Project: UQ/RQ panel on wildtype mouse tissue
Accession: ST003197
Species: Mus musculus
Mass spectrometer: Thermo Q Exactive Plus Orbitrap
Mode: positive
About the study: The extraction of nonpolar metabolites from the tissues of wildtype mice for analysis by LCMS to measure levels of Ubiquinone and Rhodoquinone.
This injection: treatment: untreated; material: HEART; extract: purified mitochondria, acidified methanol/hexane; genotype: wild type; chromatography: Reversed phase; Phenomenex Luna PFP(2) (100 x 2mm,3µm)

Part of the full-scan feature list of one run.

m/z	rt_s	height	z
684.258	25	1.2e6	-
689.211	25	4.6e5	1
671.201	25	3.3e5	1
666.246	25	5.3e5	1
698.273	25	1.5e5	-
901.212	26	8.8e4	1
761.144	26	7.9e4	1
715.208	26	7.8e4	-
723.189	26	3.0e5	1
769.193	26	1.9e5	1
759.155	26	1.2e5	-
871.251	26	1.0e5	1
739.159	26	5.2e5	1
707.221	26	4.7e5	1
709.199	26	3.9e5	1
729.209	26	1.2e5	-
691.194	26	7.8e4	1
785.240	26	8.3e4	2
635.180	26	8.2e4	-
864.320	27	3.5e5	1
614.181	27	1.7e5	2
793.235	27	9.9e4	1
878.340	27	7.9e4	-
704.220	27	3.4e5	-
622.168	27	1.8e5	2
712.200	27	5.0e5	2
685.256	27	3.9e5	1
883.260	27	2.3e5	2
704.712	27	2.1e5	1
846.309	27	2.0e5	1
875.269	27	1.7e5	1
711.208	27	1.4e5	-
705.198	27	1.1e5	-
696.224	27	9.2e4	2
613.163	27	7.9e4	2
649.201	27	1.7e5	1
790.562	28	4.3e5	-
875.756	28	1.4e5	-
686.261	28	1.0e5	-
786.601	28	4.6e6	1
702.267	28	2.4e6	1
760.585	28	2.1e6	1
788.618	28	2.0e6	1
810.599	28	9.7e5	1
900.742	28	9.0e5	1
734.570	28	7.2e5	1
758.570	28	7.1e5	1
815.702	28	6.7e5	-
812.626	28	6.5e5	-
816.659	28	5.5e5	-
813.699	28	4.0e5	-
784.586	28	3.5e5	1
926.757	28	2.9e5	1
814.691	28	2.5e5	-
842.673	28	1.4e5	1
703.574	28	1.1e5	1
884.754	28	1.1e5	1
644.241	28	1.1e5	1
834.602	28	9.9e4	1
768.557	28	9.7e4	1
952.774	28	9.3e4	1
844.689	28	9.0e4	1
838.654	28	8.9e4	-
792.554	29	1.7e6	1
762.600	29	8.1e5	1
716.284	29	4.3e5	1
817.653	29	2.7e5	1
782.569	29	2.4e5	1
874.733	29	2.0e5	-
806.568	29	1.6e5	1
658.257	29	8.9e4	1
651.533	29	1.3e5	1
719.204	29	9.3e4	2
663.212	29	8.8e4	1
721.244	29	1.0e5	1
695.209	29	9.6e4	-
735.258	29	9.4e4	1
808.583	29	2.2e5	1
790.547	30	4.1e5	-
839.258	30	5.3e5	1
779.275	30	2.5e5	1
927.312	30	9.1e4	-
603.204	30	3.5e6	1
693.177	30	3.5e6	1
617.220	30	2.9e6	1
677.204	30	1.4e6	1
823.291	30	5.1e5	1
765.258	30	4.7e5	1
691.180	30	2.3e5	1
747.097	30	1.6e5	-
747.247	30	1.5e5	-
658.232	30	1.2e5	2
629.210	30	1.0e5	2
681.221	30	9.2e4	-
661.238	30	2.2e6	1
899.337	30	1.5e6	1
801.309	30	9.8e5	1
841.300	30	3.8e5	1
931.272	30	3.0e5	1
667.238	30	2.3e5	2
696.755	30	2.1e5	1
674.243	30	9.0e4	-
760.304	30	9.0e4	-
737.284	30	1.5e7	1
615.227	30	1.3e6	2
753.251	30	1.2e6	-
815.303	30	3.8e5	1
755.250	30	3.3e5	1
815.826	30	2.3e5	-
683.226	30	1.4e5	-
737.558	30	1.1e5	-
635.141	30	9.9e4	1
896.337	30	8.5e4	2
737.067	30	8.3e4	-
639.257	30	8.2e6	1
696.269	30	1.8e5	-
934.358	30	1.2e5	1
737.010	30	9.9e4	2
704.245	30	9.5e4	2
926.366	30	9.2e4	-
927.369	30	8.9e4	-
807.324	30	8.4e4	-
975.383	30	6.3e6	1
877.355	30	2.4e6	1
771.221	30	1.0e6	-
773.219	30	4.0e5	-
843.281	30	3.8e5	1
819.317	30	1.8e5	1
938.369	30	1.1e5	2
857.343	30	1.1e5	-
848.342	30	1.0e5	2
968.380	30	9.9e4	1
997.376	30	9.4e4	1
996.402	30	8.8e4	2
958.389	30	7.9e4	1
734.276	31	1.7e6	2
853.326	31	5.0e5	2
915.383	31	3.7e5	2
967.387	31	1.7e5	2
980.370	31	1.5e5	1
919.319	31	1.0e5	1
636.327	31	1.0e5	-
796.325	31	9.9e4	2
992.355	31	9.4e4	-
897.353	31	8.3e4	-
675.229	31	7.8e4	-
715.303	31	2.4e7	1
953.401	31	8.8e6	1
953.902	31	1.5e6	1
834.353	31	1.1e6	2
623.213	31	6.4e5	2
886.360	31	3.5e5	2
607.242	31	2.5e5	2
972.375	31	2.5e5	2
715.040	31	1.8e5	-
715.511	31	1.3e5	-
715.099	31	1.2e5	-
861.314	31	1.2e5	2
625.204	31	9.1e4	1
980.848	31	8.4e4	-
966.882	31	8.2e4	-
769.221	31	2.6e6	1
964.390	31	4.9e5	2
845.345	31	4.0e5	2
742.265	31	3.5e5	2
608.239	31	2.5e5	2
726.290	31	2.3e5	2
715.564	31	1.5e5	1
774.215	31	1.3e5	-
618.733	31	9.1e4	1
741.282	31	2.8e5	-
991.352	31	2.2e5	-
768.212	31	1.0e5	-
813.672	31	8.7e4	-
772.221	31	5.0e5	-
856.337	31	1.6e5	2
774.219	31	1.5e5	-
993.348	31	7.8e4	-
737.784	31	2.5e5	1
997.366	32	9.0e4	1
754.253	32	4.0e5	-
759.268	32	2.2e5	-
815.694	32	1.3e5	-
900.739	32	1.3e5	-
791.204	32	2.0e5	-
793.202	32	7.8e4	1
617.221	32	1.1e6	-
603.205	32	1.8e6	1
619.225	32	7.7e4	-
775.227	32	1.5e5	1
846.338	33	1.3e5	1
655.146	33	7.6e4	-
684.288	33	8.0e5	1
625.189	33	9.2e4	-
608.241	33	1.4e6	1
630.223	33	3.0e5	1
770.295	33	2.0e5	1
706.270	33	1.8e5	-
610.255	33	8.5e4	-
647.368	42	2.6e5	1
